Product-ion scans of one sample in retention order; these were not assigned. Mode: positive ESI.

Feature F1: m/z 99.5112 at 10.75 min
{"MZ": [97.0081,88.0033,98.0090,78.9957], "RelativeIntensity": [1000,723,345,105]}

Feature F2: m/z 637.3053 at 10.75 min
{"MZ": [637.3051,581.2418,337.0231,393.0861,525.1759,582.2465,147.1143,469.1226,526.1799,338.0309,394.0862,239.0444,583.2510,227.0455,175.0127,260.9881,148.1200,283.1101,449.1523,132.0914,163.0163,295.1066], "RelativeIntensity": [1000,545,252,210,159,154,68,58,51,39,36,32,32,29,28,24,20,19,16,16,15,13]}

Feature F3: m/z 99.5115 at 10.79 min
{"MZ": [97.0097,88.0043,87.0032,79.0007,79.9977,88.9992,98.0097,92.9489], "RelativeIntensity": [1000,751,455,242,230,200,176,158]}

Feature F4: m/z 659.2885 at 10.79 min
{"MZ": [659.2883,184.0742,469.6898,582.2197,257.1732,182.0500,393.0909,516.3370,563.4991,335.8931,391.9596,313.0248,583.2507,429.7199,529.3546,218.9893,124.9973,150.1381,199.1027,465.7292,224.8922,292.1066], "RelativeIntensity": [1000,55,30,30,28,27,27,27,27,25,25,25,25,24,24,23,22,22,22,21,20,20]}

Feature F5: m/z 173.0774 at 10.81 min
{"MZ": [173.0768,108.0880,90.9735,153.9585,130.0614,139.9848], "RelativeIntensity": [1000,96,62,57,52,39]}

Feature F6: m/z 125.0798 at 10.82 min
{"MZ": [125.0812,116.9693,115.9644,84.9578,122.0247], "RelativeIntensity": [1000,956,531,416,283]}

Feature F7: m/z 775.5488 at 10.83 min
{"MZ": [603.5325,184.0720,604.5345,146.9785,772.5791,605.5491,693.9988,771.5093,773.5181,86.0957,325.2740,773.5732,591.5349,573.5017,694.9922,409.9468,595.4688,251.2375,591.5019,283.9265,587.5237,195.0033], "RelativeIntensity": [1000,827,271,144,142,130,112,67,59,56,51,51,49,45,45,44,44,43,43,40,40,39]}

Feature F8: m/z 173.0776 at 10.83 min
{"MZ": [173.0771,126.0853,140.9510,112.9776,149.9361,150.9316,133.0989,132.0980], "RelativeIntensity": [1000,105,99,92,92,73,61,41]}

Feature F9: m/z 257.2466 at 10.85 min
{"MZ": [103.0754,89.0599,132.1198,85.1015,215.9305,83.0838,135.1130,159.1327,210.8776], "RelativeIntensity": [1000,763,610,475,475,356,356,356,322]}

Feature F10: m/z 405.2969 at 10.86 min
{"MZ": [405.2979,127.1086,403.1288,292.2297,161.0231,214.9880,365.2213,256.1384,313.2024,313.9875,80.0291,363.1235,80.0611,134.1002,390.2387,236.9358,389.3364,403.2879,293.9734,273.1470,117.0482,231.0061], "RelativeIntensity": [1000,75,72,67,63,61,58,56,56,56,54,53,51,51,47,46,46,46,44,42,40,40]}

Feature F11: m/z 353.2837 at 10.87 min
{"MZ": [351.2343,240.2702,313.2012,256.2371,349.1953,346.1841,351.2822,79.0519,172.0965,316.1976,351.1769,310.0299,350.1883,140.9937,151.1128,187.0252,197.0482,265.2667,351.3058,126.9650,331.1890,172.9917], "RelativeIntensity": [1000,558,481,337,337,327,289,269,269,269,269,260,260,250,250,250,250,250,250,240,240,231]}

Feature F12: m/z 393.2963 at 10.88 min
{"MZ": [393.2998,331.1775,367.1902,349.1858,353.2832,185.0066,152.9951,142.9983,313.2060,158.9949,372.2091,173.0073,116.9929,174.9879,354.1853,313.1692,187.0182,139.9987,157.0161,239.0528,177.0079,356.0072], "RelativeIntensity": [1000,514,250,222,166,135,133,115,110,103,100,96,84,84,84,79,77,75,75,72,70,70]}

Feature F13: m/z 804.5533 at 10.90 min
{"MZ": [804.5556,184.0725,146.9815,621.4816,745.4704,86.0930,746.4830,599.4962,283.9966,623.5039,747.4990,600.5081,185.0810,271.9745,453.2021,802.5239,198.9711,748.4913,263.2435,622.4630,620.4777,186.1462], "RelativeIntensity": [1000,831,483,244,218,113,107,81,80,75,75,73,64,64,62,62,61,61,59,59,58,57]}

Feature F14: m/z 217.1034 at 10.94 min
{"MZ": [217.1030,151.9369,133.9248,176.9556,174.9590,153.9344,115.9650,117.0603,149.0764,157.0761,134.0781], "RelativeIntensity": [1000,153,138,130,115,107,99,89,71,71,43]}

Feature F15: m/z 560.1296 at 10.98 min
{"MZ": [560.1298,373.1065,358.0704,223.0621,372.1022,225.0633,224.0629,374.0960,359.0729,503.1894,282.0546,228.0421,209.0489,284.0418,301.0545,511.3005,154.9447,441.2672,557.2693,230.9958,357.0570,543.4393], "RelativeIntensity": [1000,176,152,140,103,88,85,85,82,73,70,69,67,55,55,55,52,51,51,49,48,46]}

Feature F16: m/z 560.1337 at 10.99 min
{"MZ": [560.1283,358.0609,394.2492,372.0998,374.0975,373.1054,359.0482,184.0725,223.0652,395.2743,393.7593,286.0135,357.0670,415.7502,287.0103,228.0533,482.1612,136.9321,307.0291,374.0544,389.1827,551.3829], "RelativeIntensity": [1000,187,136,125,125,100,93,91,87,85,68,66,64,61,59,57,57,53,53,53,53,53]}

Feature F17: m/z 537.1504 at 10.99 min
{"MZ": [371.1000,355.0664,223.0643,299.0609,394.2432,225.0403,285.0075,373.0938,356.0686,281.0513,372.1002,357.0596,224.0595,286.0034,266.9969,207.0367,250.9711,475.2894,285.0359,301.0567,303.0119,300.0667], "RelativeIntensity": [1000,951,439,365,342,287,257,229,221,210,204,198,163,163,155,117,108,83,81,76,76,74]}

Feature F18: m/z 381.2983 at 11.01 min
{"MZ": [381.2947,357.1926,339.1787,341.1816,379.2806,359.1887,340.1855,217.0316,185.0061,189.0048,213.0396,195.0654,159.0115,337.1645,174.9892,186.9917,199.0318,191.0003,293.1087,338.9852,181.0452,269.7667], "RelativeIntensity": [1000,334,325,105,103,100,86,83,74,65,63,62,56,55,52,49,49,48,48,42,40,40]}

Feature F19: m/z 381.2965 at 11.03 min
{"MZ": [357.1936,381.2961,339.1844,379.2818,340.1864,358.1953,341.1779,190.9987,189.0049,199.0004,174.9913,213.0388,359.1869,176.9845,199.0235,153.0180,241.0681,132.9945,192.9945,205.0158,342.1690,186.9921], "RelativeIntensity": [1000,870,584,244,233,214,201,182,173,166,150,146,140,112,91,86,85,80,70,70,68,64]}

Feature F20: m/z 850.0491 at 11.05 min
{"MZ": [808.0027,850.0434,808.9985,675.9731,184.0739,563.9618,523.9356,672.5083,245.9402,655.9816,583.9840,811.0116,86.0994,805.5258,667.5660,424.2850,543.9589,564.9420,105.0682,299.9598,847.5492,795.6384], "RelativeIntensity": [1000,396,201,109,60,40,36,36,35,34,29,29,26,26,25,24,24,23,22,22,22,22]}

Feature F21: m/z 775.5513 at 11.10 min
{"MZ": [603.5344,184.0718,604.5424,772.5744,385.2737,772.5281,773.5891,353.3030,771.5155,185.0743,693.9982,386.2793,387.2806,754.5500,195.0020,93.0687,326.2694,574.5143,149.1352,390.2822,120.9682,325.2630], "RelativeIntensity": [1000,979,375,273,241,196,183,110,108,104,93,79,79,79,73,67,66,62,61,61,59,57]}

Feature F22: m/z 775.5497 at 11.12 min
{"MZ": [184.0725,603.5337,604.5361,385.2737,772.5906,773.5861,390.2787,772.5131,775.5452,605.5386,146.9812,633.5189,754.5455,603.4766,771.5015,637.5404,728.4655,325.2754,755.5499,386.2754,693.9736,773.4519], "RelativeIntensity": [1000,838,372,223,183,177,170,119,119,103,99,83,83,79,79,70,62,61,59,56,54,54]}

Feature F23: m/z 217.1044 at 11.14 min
{"MZ": [217.1035,135.9230,133.9218,176.9562,174.9535,117.9567,176.9835,154.0924], "RelativeIntensity": [1000,114,83,71,68,65,55,49]}

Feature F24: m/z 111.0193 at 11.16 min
{"MZ": [97.0080,88.0044,78.9976,98.0023,100.0106,109.0209,87.0054,106.0119,89.0014,88.0738], "RelativeIntensity": [1000,996,434,283,236,143,116,112,81,54]}

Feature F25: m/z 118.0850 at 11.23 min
{"MZ": [118.0852,76.9308], "RelativeIntensity": [1000,70]}

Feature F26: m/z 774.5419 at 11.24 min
{"MZ": [774.5461,385.2733,603.5301,184.0717,390.2777,386.2738,633.5255,604.5307,772.5775,772.5204,634.5247,605.5422,771.5153,169.1011,354.2788,305.2776,508.2708,186.0822,97.0643,770.5424,603.4693,107.0841], "RelativeIntensity": [1000,994,863,778,444,311,305,249,201,169,135,134,101,93,93,89,80,79,78,73,69,68]}

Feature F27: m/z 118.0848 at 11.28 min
{"MZ": [118.0849,93.9457], "RelativeIntensity": [1000,67]}

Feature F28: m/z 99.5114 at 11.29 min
{"MZ": [99.5109,97.0083,88.0028,78.9958,90.5070], "RelativeIntensity": [1000,605,395,203,85]}

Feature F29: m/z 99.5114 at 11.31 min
{"MZ": [88.0033,97.0092,92.9450,83.9348,84.1063], "RelativeIntensity": [1000,937,291,133,89]}

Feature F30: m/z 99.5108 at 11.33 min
{"MZ": [97.0092,88.0046,90.0823,89.0066,98.0054], "RelativeIntensity": [1000,898,362,203,152]}

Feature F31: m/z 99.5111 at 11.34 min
{"MZ": [97.0086,88.0027,89.0040,78.9976,98.0075], "RelativeIntensity": [1000,273,269,129,112]}

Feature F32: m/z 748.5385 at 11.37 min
{"MZ": [184.0721,748.5425,604.5361,385.2702,746.5761,745.5646,185.0754,364.2623,577.5164,607.5085,603.5388,95.0833,365.2700,508.2888,744.5754,119.0835,386.2804,86.0964,563.5102,707.9991,186.0737,745.3963], "RelativeIntensity": [1000,245,150,126,104,94,85,59,51,44,41,40,40,36,31,30,27,25,23,22,22,22]}

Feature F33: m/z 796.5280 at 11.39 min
{"MZ": [184.0726,796.5228,195.0026,651.5358,794.5992,652.5333,793.5306,603.5377,753.4898,792.5690,164.0064,653.5452,135.1145,604.5389,120.9627,185.0756,754.4789,655.5012,656.5007,146.9819,265.2566,662.7185], "RelativeIntensity": [1000,448,231,197,185,154,102,83,83,77,74,65,59,57,55,54,54,49,46,39,35,35]}

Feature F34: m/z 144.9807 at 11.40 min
{"MZ": [121.9632,144.9799,131.9611,117.9782,141.8927,85.0376,115.9593,84.0455,143.0274,86.0961,129.9700,128.0695,126.9641,142.9829,122.0601], "RelativeIntensity": [1000,996,295,185,167,154,137,128,128,106,106,97,62,57,48]}

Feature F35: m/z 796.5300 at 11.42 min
{"MZ": [184.0724,796.5286,194.9978,651.5345,794.5955,792.5505,753.4824,793.5565,652.5236,656.5045,754.4811,603.5356,653.5348,185.0772,793.4845,164.0048,604.5460,794.5173,611.4870,340.2885,467.2533,755.4842], "RelativeIntensity": [1000,493,243,235,175,172,137,128,115,100,100,96,96,90,76,67,67,64,57,51,51,51]}

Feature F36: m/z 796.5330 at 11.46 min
{"MZ": [184.0723,796.5306,794.6077,195.0004,652.5340,651.5281,794.5540,754.4873,603.5307,653.5461,753.4838,164.0075,792.5491,793.5796,794.5038,185.0746,656.5032,737.4576,755.4885,624.4951,625.4990,517.3175], "RelativeIntensity": [1000,260,172,127,125,113,87,76,73,53,50,42,41,41,41,36,36,34,33,32,29,28]}

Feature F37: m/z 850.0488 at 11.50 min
{"MZ": [808.0014,850.0582,184.0717,808.9992,671.4997,675.9730,146.9788,650.5202,810.0098,672.4865,795.4963,416.2290,245.9328,565.9692,86.0974,807.9260,846.5654,184.0188,828.4833,155.1033,245.0902,287.9986], "RelativeIntensity": [1000,417,288,238,198,180,135,92,75,74,63,60,59,59,55,55,51,46,45,43,43,42]}

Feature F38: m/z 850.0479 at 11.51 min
{"MZ": [808.0005,184.0720,850.0552,146.9808,808.9940,671.5008,795.4929,676.9948,796.5051,846.5859,563.9694,848.5153,227.1872,787.4843,210.9928,467.2570,814.9620,830.5586,355.9643,150.0657,601.1623,789.9813], "RelativeIntensity": [1000,420,390,287,245,176,163,151,133,117,101,90,82,73,71,71,71,67,66,64,60,59]}

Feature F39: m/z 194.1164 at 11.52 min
{"MZ": [194.1197,135.0447,146.9763,154.1004,136.0380,89.0581,177.1378,154.9003], "RelativeIntensity": [1000,363,181,117,89,85,85,48]}

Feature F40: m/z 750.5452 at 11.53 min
{"MZ": [184.0716,750.5506,609.5220,747.5244,748.5393,610.5297,385.2705,577.5231,85.0988,185.0772,611.5388,364.2657,354.2784,363.2890,131.0793,121.0952,281.2980,186.0752,386.2765,418.8524,563.5058,607.5199], "RelativeIntensity": [1000,560,297,242,165,127,115,102,90,75,57,46,45,40,39,38,38,36,36,36,36,35]}

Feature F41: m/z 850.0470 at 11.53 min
{"MZ": [807.9982,184.0720,850.0467,795.4942,671.5100,808.9965,848.5291,675.9878,649.5207,451.9470,185.0726,807.8961,846.5603,830.5817,672.5173,298.9810,693.9935,232.9912,847.5254,846.8051,246.9149,831.5718], "RelativeIntensity": [1000,289,229,160,108,103,100,71,56,53,46,46,44,38,37,36,34,33,32,31,30,30]}

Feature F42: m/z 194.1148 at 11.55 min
{"MZ": [194.1158,135.0420,137.0735], "RelativeIntensity": [1000,284,45]}

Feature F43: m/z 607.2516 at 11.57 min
{"MZ": [607.2515,309.1212,321.1188,310.1230,277.1343,605.4872,424.3912,604.5284,319.2712,604.4719,604.4120,268.8902,135.1106,453.7146,312.1411,573.3276,212.1263,224.1693,233.1236,378.3286,605.5618,106.0499], "RelativeIntensity": [1000,872,167,137,111,87,66,65,56,56,54,50,42,41,39,39,38,38,38,38,38,36]}

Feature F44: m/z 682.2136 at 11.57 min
{"MZ": [641.1927,679.4462,643.1910,642.2004,644.1927,568.1520,680.4387,679.4894,660.2052,464.1150,561.1455,299.1364,331.0935,478.1492,641.1041,463.9464,575.5175,313.0295,355.0641,477.1125,255.2068,450.1533], "RelativeIntensity": [1000,332,299,237,181,171,113,111,105,80,72,70,70,70,68,66,66,62,62,62,60,60]}

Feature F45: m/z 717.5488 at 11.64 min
{"MZ": [184.0720,575.5035,717.5483,576.5080,185.0786,124.9982,577.5095], "RelativeIntensity": [1000,262,241,161,59,33,32]}

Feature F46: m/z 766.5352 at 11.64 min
{"MZ": [184.0712,591.5328,625.5164,766.5399,764.5232,626.5236,592.5453,164.0075,339.2885,623.5030,185.0769,601.5213,707.4993,624.4995,627.5215,763.5115,721.4725,146.9741,708.4682,123.1161,120.9621,135.1213], "RelativeIntensity": [1000,783,666,612,508,324,251,233,181,168,127,119,116,98,97,90,89,70,70,65,62,62]}

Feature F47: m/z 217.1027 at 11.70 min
{"MZ": [217.1027,153.9355,151.9426,135.9300,157.0858,194.9548,215.1163,98.9751,133.9433], "RelativeIntensity": [1000,150,103,76,71,68,68,59,53]}

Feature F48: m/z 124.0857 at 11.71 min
{"MZ": [124.0860,95.0500], "RelativeIntensity": [1000,29]}

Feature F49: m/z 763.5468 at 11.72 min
{"MZ": [184.0721,591.5314,625.5173,592.5364,760.5822,623.4979,164.0043,761.5889,601.5146,624.5039,185.0765,626.5339,339.2825,721.4838,760.5175,589.5154,591.4778,184.0451,431.7673,576.3329,746.5095,625.4254], "RelativeIntensity": [1000,527,328,287,171,124,123,113,112,103,65,65,64,63,62,57,56,54,50,50,50,46]}

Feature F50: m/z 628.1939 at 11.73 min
{"MZ": [371.0992,355.0677,223.0635,445.1173,225.0427,372.1031,299.0607,373.0964,285.0068,281.0507,356.0681,297.0820,357.0664,266.9961,224.0642,359.0300,300.0592,207.0298,331.1042,167.0535,149.0434,283.0322], "RelativeIntensity": [1000,648,581,314,290,257,249,238,225,217,214,205,154,126,107,105,102,94,79,76,72,67]}

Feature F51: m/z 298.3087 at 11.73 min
{"MZ": [298.3110,282.1660,216.1154,239.1134,253.0889,255.9010,215.0929,251.1119,279.2330,211.1225,255.1059,214.0897,228.8849,234.9026,256.2562,296.2890,85.0837,172.9406,203.0604,208.1089,225.1043], "RelativeIntensity": [1000,80,69,69,67,67,56,53,53,49,47,44,44,42,42,42,40,40,40,40,38]}

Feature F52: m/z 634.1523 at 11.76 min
{"MZ": [634.1492,373.1007,375.0999,225.0667,374.0939,432.0768,357.0666,372.0851,358.0659,225.0469,448.1067,371.0996,148.0668,449.1143,224.0669,227.0472,355.0652,287.0171,300.0601,356.0695,361.0365,209.0308], "RelativeIntensity": [1000,214,127,109,88,81,74,74,72,69,68,59,55,55,53,50,49,48,48,48,48,44]}

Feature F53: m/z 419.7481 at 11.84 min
{"MZ": [184.0701,361.1645,86.0954,363.1717,124.9973,249.0404,365.1584,358.1644,419.7541,179.0065,363.1021,270.0253,211.0163,193.0473,280.1185,223.0312,264.0579,313.1775,184.9867,212.0733,417.2872,156.9745], "RelativeIntensity": [1000,927,302,292,266,260,250,234,229,219,214,208,198,193,193,177,177,167,156,156,156,151]}

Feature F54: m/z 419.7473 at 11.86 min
{"MZ": [225.0189,358.1613,184.0791,361.1647,251.0564,363.1616,191.0328,362.1792,213.0178,249.2727,189.0047,153.0213,229.0339,171.9925,177.0291,196.9768,143.0025,189.0183,193.0012,140.9952,239.0708,358.7079], "RelativeIntensity": [1000,940,819,819,687,663,650,650,603,542,518,506,494,482,470,470,446,446,446,434,434,434]}

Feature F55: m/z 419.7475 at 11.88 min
{"MZ": [361.1656,184.0711,171.0297,243.0344,203.0186,358.1754,175.0170,190.9937,261.0453,181.0267,213.0208,263.0549,363.1641,163.0149,219.0168,382.1784,236.0784,226.9947,217.0403,246.1122,268.1139,155.0091], "RelativeIntensity": [1000,714,416,391,323,323,292,273,248,242,230,230,230,217,217,217,211,205,193,193,193,186]}

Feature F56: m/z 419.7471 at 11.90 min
{"MZ": [361.1633,184.0736,358.1656,86.0972,265.0693,379.7437,125.0021,180.9771,229.0263,317.1497,270.0400,181.0231,98.9845,122.9736,137.0095,196.9908,205.0480,277.0797,292.0906,199.9343,217.9501,221.0099], "RelativeIntensity": [1000,612,408,395,326,326,313,313,313,313,306,272,238,238,231,231,231,224,224,218,218,211]}

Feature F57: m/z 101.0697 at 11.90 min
{"MZ": [101.0702,93.0546], "RelativeIntensity": [1000,32]}

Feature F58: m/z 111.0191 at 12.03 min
{"MZ": [88.0037,97.0097,106.0115,79.0003,100.0127,83.9969,93.0006,82.9343,99.9886,111.0192,96.9958,100.0660], "RelativeIntensity": [1000,518,496,401,401,372,321,241,204,182,168,117]}

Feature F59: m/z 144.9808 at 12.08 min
{"MZ": [144.9825,121.9650,131.9614,85.0388,117.9578,127.9735,128.9654,135.9827,103.0513], "RelativeIntensity": [1000,512,434,205,116,84,75,75,69]}

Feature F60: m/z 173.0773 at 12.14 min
{"MZ": [173.0769,88.8977,87.0428,130.0568,154.9670,143.9753], "RelativeIntensity": [1000,109,84,84,69,55]}

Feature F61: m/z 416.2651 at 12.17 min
{"MZ": [395.7492,404.7535,396.7523,397.2503,396.2549,405.7503,397.7576,97.0282,359.2014,163.0157,356.2075,241.0727,208.0260,280.7747,157.9477,219.0088,339.1519,200.9987,256.0647,313.1581,217.0405,312.0930], "RelativeIntensity": [1000,663,636,458,261,152,143,116,109,96,94,85,80,76,74,74,71,69,69,69,67,67]}

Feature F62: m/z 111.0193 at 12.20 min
{"MZ": [97.0095,88.0026,100.0107,106.0118,83.9967,78.9963,87.9825,93.0408,98.0058,80.9154], "RelativeIntensity": [1000,611,611,326,229,139,111,111,90,76]}

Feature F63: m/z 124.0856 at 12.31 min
{"MZ": [124.0846,115.9646], "RelativeIntensity": [1000,24]}

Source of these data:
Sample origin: Mus musculus
Mass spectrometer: maXis
Sample: health: autism spectrum disorder model
Title: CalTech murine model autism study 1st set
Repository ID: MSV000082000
